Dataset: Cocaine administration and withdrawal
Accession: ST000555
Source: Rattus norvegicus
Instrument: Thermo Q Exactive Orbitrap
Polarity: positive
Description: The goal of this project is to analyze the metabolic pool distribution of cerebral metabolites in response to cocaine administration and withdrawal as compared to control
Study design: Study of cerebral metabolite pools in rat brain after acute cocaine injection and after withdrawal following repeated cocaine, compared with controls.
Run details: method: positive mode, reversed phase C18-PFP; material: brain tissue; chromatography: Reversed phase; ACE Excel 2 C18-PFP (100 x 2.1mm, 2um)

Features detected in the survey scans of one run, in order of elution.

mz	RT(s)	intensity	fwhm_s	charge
436.6	248	4.1e4	3	-
927.4	248	4.1e4	4	-
894.3	248	4.0e4	3	-
873.3	248	4.0e4	3	-
982.7	248	3.9e4	3	1
826.9	248	3.4e4	3	-
996.8	248	3.4e4	3	1
278.1	248	3.4e4	3	-
831.6	248	3.3e4	4	-
812.2	248	3.1e4	2	-
626.4	248	3.0e4	2	-
861.1	248	2.9e4	2	-
903.0	248	2.9e4	3	-
922.5	248	2.9e4	3	1
423.8	248	2.8e4	3	-
646.5	248	2.7e4	2	-
833.4	248	2.7e4	6	-
917.7	248	2.6e4	4	-
187.0	249	9.4e4	51	-
989.1	249	9.3e4	3	1
930.1	249	6.0e4	3	1
635.0	249	4.3e4	3	-
943.2	249	3.5e4	6	-
977.0	249	3.3e4	3	1
839.7	249	3.3e4	2	-
891.9	249	3.1e4	4	-
881.4	249	3.0e4	3	-
834.7	249	2.8e4	3	-
833.8	249	2.7e4	3	-
879.2	249	7.8e4	3	1
873.7	249	6.8e4	3	-
944.0	249	4.6e4	3	-
881.9	249	4.3e4	4	-
812.8	249	4.0e4	3	-
228.1	249	3.1e4	5	-
891.4	249	2.9e4	5	-
792.3	250	5.9e4	3	-
919.6	250	4.2e4	5	-
331.2	250	4.0e4	8	-
843.0	250	3.2e4	3	1
332.3	250	2.6e4	4	-
832.7	250	2.6e4	3	-
665.6	250	1.2e5	2	1
426.3	250	9.9e4	3	1
438.4	250	5.7e4	2	1
175.0	250	5.5e4	44	-
444.1	250	5.2e4	3	-
657.0	250	4.3e4	2	-
445.1	250	4.2e4	3	-
729.9	250	4.1e4	3	1
956.1	250	3.4e4	2	-
432.8	250	3.0e4	1	-
452.0	250	3.0e4	3	-
668.1	250	2.9e4	2	-
648.4	250	2.5e4	2	-
451.3	250	5.5e4	2	-
966.7	250	2.8e4	2	1
346.2	251	7.3e4	2	-
347.3	251	3.9e4	2	1
785.7	251	2.7e4	3	-
315.2	251	5.4e4	2	-
298.2	251	5.4e4	2	-
316.1	251	4.0e4	2	-
299.3	251	4.0e4	3	-
828.3	251	3.3e4	3	-
687.5	252	1.2e5	2	1
811.0	252	8.7e4	5	-
458.7	252	6.9e4	3	1
447.3	252	5.9e4	2	1
995.4	252	3.2e4	6	-
827.1	252	3.1e4	3	-
823.7	252	2.8e4	4	-
826.6	252	4.9e4	3	-
942.7	252	4.3e4	6	-
813.5	252	4.2e4	3	-
466.0	252	4.0e4	2	-
453.2	252	3.7e4	3	1
885.8	252	3.1e4	6	-
883.1	252	3.1e4	6	-
875.6	252	2.7e4	9	-
224.2	253	8.4e4	2	-
824.4	253	4.3e4	2	1
813.9	253	3.9e4	4	-
86.6	253	2.9e4	2	-
789.8	253	2.7e4	5	1
970.6	253	2.6e4	3	-
864.7	253	1.2e5	3	1
462.0	253	7.7e4	2	-
473.4	253	6.1e4	3	-
467.8	253	5.0e4	2	1
886.9	253	4.5e4	3	1
954.2	253	3.9e4	4	1
877.7	253	3.9e4	4	1
300.3	253	3.7e4	7	-
480.5	253	3.7e4	3	-
493.4	253	3.1e4	2	-
919.1	253	2.9e4	2	-
301.3	253	2.6e4	3	-
940.5	253	6.1e4	3	-
710.3	253	5.0e4	3	-
951.8	253	4.8e4	2	-
481.2	253	4.4e4	2	-
847.0	253	3.6e4	3	1
784.7	253	3.6e4	4	-
473.8	253	3.4e4	3	-
915.2	253	3.0e4	2	-
849.4	253	2.8e4	1	-
960.8	253	2.6e4	3	-
950.1	254	7.7e4	2	1
940.1	254	5.5e4	3	-
940.9	254	5.4e4	3	-
294.3	254	5.2e4	3	-
946.9	254	3.5e4	6	-
961.7	254	3.3e4	3	-
207.9	254	3.2e4	3	-
711.6	254	2.8e4	3	1
286.3	254	9.7e4	3	-
937.2	254	4.2e4	4	-
287.2	254	3.7e4	3	-
962.8	254	3.5e4	4	-
935.4	254	3.4e4	3	-
330.1	254	3.2e4	3	-
268.3	254	2.7e4	10	-
285.2	254	2.6e4	11	-
999.4	255	1.1e5	3	-
488.1	255	6.6e4	2	-
494.4	255	3.4e4	4	-
731.3	255	3.4e4	4	-
303.2	255	3.1e4	3	-
208.9	255	3.1e4	3	-
846.0	255	2.7e4	3	-
868.6	255	2.5e4	5	-
731.7	255	8.6e4	3	-
495.7	255	5.5e4	3	-
482.5	255	5.2e4	3	1
489.1	255	5.2e4	2	-
495.3	255	5.0e4	2	-
489.8	255	3.5e4	3	-
391.1	255	3.1e4	3	-
392.0	255	2.7e4	3	1
206.2	256	4.3e4	6	-
914.5	256	3.8e4	3	-
510.2	256	1.1e5	2	-
753.6	256	1.0e5	2	-
502.7	256	9.8e4	2	-
497.1	256	8.6e4	2	-
491.4	256	8.3e4	2	-
503.6	256	5.6e4	2	1
818.1	257	4.2e4	3	-
919.8	257	2.9e4	2	-
775.7	257	5.2e4	2	1
208.0	257	3.0e4	14	-
368.3	257	3.0e4	5	-
966.5	258	1.2e5	3	-
524.8	258	9.7e4	2	-
511.8	258	9.6e4	2	-
517.4	258	6.6e4	3	-
518.3	258	6.4e4	2	1
978.3	258	5.9e4	4	1
505.9	258	5.5e4	2	-
506.6	258	4.3e4	2	-
986.7	258	4.3e4	3	-
778.0	258	3.1e4	3	-
973.4	258	2.8e4	3	-
977.8	258	1.2e5	3	1
971.8	258	1.1e5	3	-
917.6	258	5.0e4	3	-
967.1	258	5.0e4	3	1
984.6	258	3.3e4	3	-
993.2	258	3.1e4	5	-
526.3	259	8.4e4	4	-
797.6	259	4.3e4	4	-
282.4	259	2.7e4	6	-
539.5	259	9.6e4	2	-
307.2	259	7.3e4	2	1
526.8	259	5.8e4	3	1
533.1	259	5.2e4	3	-
852.5	259	3.9e4	3	-
178.0	259	3.5e4	2	-
240.1	259	3.3e4	2	-
797.2	259	3.2e4	3	-
798.3	259	2.9e4	3	-
532.2	259	7.9e4	2	-
323.5	259	4.5e4	2	-
117.2	259	4.0e4	13	-
913.6	259	3.4e4	2	-
329.2	259	2.6e4	14	-
884.9	260	5.0e4	3	-
888.4	260	4.1e4	2	-
548.0	260	3.3e4	4	-
268.9	260	2.8e4	15	-
535.4	260	7.4e4	2	1
541.1	260	7.3e4	3	1
554.1	260	6.6e4	2	-
819.6	260	3.5e4	2	-
962.1	260	2.7e4	3	-
822.4	260	2.5e4	3	-
547.7	261	6.1e4	2	-
953.8	261	5.9e4	2	-
992.7	261	4.4e4	2	-
970.9	261	4.0e4	3	-
891.2	261	3.7e4	3	-
963.4	261	3.6e4	6	1
811.7	261	3.5e4	3	-
898.8	261	2.5e4	6	-
568.7	261	7.5e4	2	-
968.3	261	6.6e4	4	-
959.5	261	6.0e4	3	-
556.5	261	3.3e4	4	1
561.4	261	9.1e4	2	1
865.5	261	6.6e4	3	1
841.5	261	6.4e4	3	1
569.4	261	4.9e4	2	-
854.1	261	4.4e4	3	-
889.7	261	4.3e4	2	1
549.8	261	4.3e4	4	-
555.5	261	4.3e4	3	-
563.2	261	3.9e4	1	1
838.6	261	3.8e4	2	-
951.0	261	3.4e4	3	-
862.8	261	2.9e4	6	-
555.8	262	5.5e4	3	-
970.5	262	3.0e4	8	-
917.5	262	6.2e4	5	-
576.0	262	5.7e4	2	-
960.2	262	4.7e4	3	1
926.9	262	4.1e4	5	-
947.4	262	4.0e4	3	1
576.7	262	4.0e4	4	-
784.7	262	3.5e4	2	-
867.0	263	6.5e4	4	-
583.3	263	5.4e4	3	1
570.2	263	5.2e4	2	-
869.3	263	2.8e4	3	-
222.2	263	2.8e4	8	-
990.8	263	2.7e4	3	-
982.1	263	1.0e5	2	1
977.2	263	8.9e4	2	1
965.9	263	5.3e4	3	-
914.2	263	4.8e4	3	-
994.6	263	4.6e4	2	-
233.2	263	3.5e4	16	-
737.2	263	2.6e4	3	-
974.0	263	2.5e4	2	-
596.4	264	1.2e5	2	1
988.2	264	1.2e5	3	1
585.1	264	9.7e4	2	-
921.5	264	7.5e4	3	-
598.3	264	7.3e4	2	-
590.8	264	7.2e4	2	-
579.4	264	6.8e4	2	-
452.4	264	5.7e4	3	-
935.5	264	5.2e4	3	1
910.0	264	4.8e4	3	-
592.0	264	4.8e4	3	-
928.2	264	4.4e4	3	-
231.0	264	4.3e4	3	-
453.7	264	3.5e4	3	-
991.4	264	3.0e4	4	-
854.6	264	3.0e4	2	-
886.4	264	2.8e4	3	-
242.0	264	9.0e4	2	-
922.2	264	8.6e4	2	1
454.4	264	8.2e4	5	1
938.2	264	8.1e4	2	-
987.2	264	6.0e4	2	-
995.4	264	5.7e4	3	-
929.6	264	5.5e4	4	1
934.3	264	4.7e4	3	-
989.9	264	4.5e4	4	-
916.6	264	4.3e4	2	-
996.8	264	3.6e4	4	-
885.5	264	2.6e4	2	-
907.5	264	2.5e4	4	-
268.4	264	2.5e4	9	-
914.8	264	9.0e4	2	1
611.0	264	7.0e4	4	-
463.0	264	6.3e4	2	-
605.5	264	6.0e4	2	-
599.7	264	5.8e4	2	1
981.5	264	4.2e4	3	-
993.2	264	2.8e4	3	-
999.6	264	2.7e4	4	-
347.1	264	2.6e4	3	-
594.0	265	5.1e4	2	-
871.1	265	4.8e4	1	-
606.5	265	3.9e4	2	-
464.2	265	3.6e4	3	-
614.3	265	3.6e4	3	-
988.6	265	3.5e4	4	-
625.9	266	1.1e5	2	-
620.1	266	4.7e4	2	-
473.7	266	4.4e4	3	-
627.5	266	3.8e4	3	-
475.3	266	3.8e4	2	-
621.0	266	3.6e4	4	-
465.3	266	2.8e4	4	-
832.5	266	5.8e4	4	1
208.9	266	4.5e4	12	-
86.5	266	4.0e4	10	-
640.7	267	1.1e5	2	-
485.0	267	9.4e4	1	-
486.2	267	5.6e4	5	-
206.8	267	5.3e4	20	-
103.2	267	4.2e4	68	-
629.2	267	4.1e4	2	-
176.1	267	3.4e4	21	-
472.2	267	3.4e4	3	-
942.9	267	3.1e4	3	-
480.8	267	2.8e4	2	-
467.8	267	2.5e4	3	-
642.1	267	4.0e4	2	-
939.3	267	3.5e4	3	-
487.7	267	2.6e4	3	1
635.6	267	2.6e4	3	-
655.3	268	9.9e4	2	-
496.1	268	8.8e4	2	1
649.5	268	4.8e4	2	-
839.9	268	3.8e4	5	-
644.2	268	3.8e4	3	-
478.9	268	3.1e4	1	-
976.1	268	3.1e4	3	-
946.4	268	5.3e4	5	1
843.2	268	4.4e4	2	1
650.4	268	4.0e4	3	-
487.3	268	3.3e4	3	-
850.8	268	3.2e4	4	-
893.4	268	2.8e4	3	-
655.9	268	2.6e4	3	-
966.3	268	2.6e4	6	-
204.8	268	1.1e5	23	-
507.0	268	7.2e4	2	-
508.2	268	6.1e4	2	1
489.9	268	4.5e4	2	-
664.3	268	3.4e4	3	-
947.8	268	2.8e4	2	1
378.2	268	2.8e4	3	-
669.9	269	9.6e4	2	-
944.9	269	6.8e4	2	1
952.5	269	6.5e4	2	1
502.8	269	5.8e4	2	-
290.2	269	5.6e4	2	-
155.1	269	4.3e4	65	-
943.9	269	4.3e4	3	-
951.7	269	4.2e4	5	-
877.3	269	3.8e4	2	-
289.2	269	3.7e4	2	-
958.1	269	3.6e4	2	1
241.4	269	3.4e4	3	-
995.1	269	3.3e4	1	-
503.9	269	3.2e4	3	-
291.2	269	3.1e4	2	-
957.1	269	2.8e4	2	-
498.6	269	2.6e4	4	-
871.7	269	9.0e4	2	1
684.5	269	7.8e4	3	-
878.3	269	7.6e4	2	-
956.5	269	7.5e4	2	-
809.1	269	7.0e4	3	-
886.4	269	6.2e4	2	1
518.1	269	6.0e4	2	-
810.6	269	5.2e4	3	-
887.8	269	4.1e4	3	-
851.5	269	3.9e4	2	-
890.3	269	3.8e4	3	1
513.7	269	3.6e4	3	-
904.8	269	3.3e4	3	1
915.4	269	3.3e4	3	-
876.0	269	2.9e4	3	-
807.7	269	2.8e4	3	-
922.2	269	2.8e4	2	-
881.7	269	2.8e4	4	-
932.9	269	2.6e4	3	-
940.4	269	2.6e4	3	1
967.9	269	2.5e4	3	-
871.0	270	9.6e4	3	-
884.0	270	6.8e4	3	-
811.3	270	5.1e4	3	-
879.8	270	4.0e4	3	1
868.6	270	4.0e4	4	-
505.2	270	3.2e4	4	1
820.6	270	3.0e4	3	-
815.6	270	2.6e4	4	-
803.5	270	1.0e5	2	-
797.9	270	7.2e4	2	1
255.2	270	6.9e4	2	-
971.7	270	5.6e4	3	-
699.3	270	5.2e4	2	-
883.4	270	4.1e4	3	-
206.4	270	3.9e4	4	-
865.1	270	3.7e4	3	-
906.8	270	3.0e4	5	-
910.9	270	3.0e4	7	-
511.6	270	2.9e4	3	-
831.5	270	2.9e4	4	-
516.2	270	2.8e4	3	-
821.3	270	2.7e4	4	-
806.1	270	2.6e4	3	-
247.2	271	9.8e4	2	-
831.0	271	9.0e4	3	-
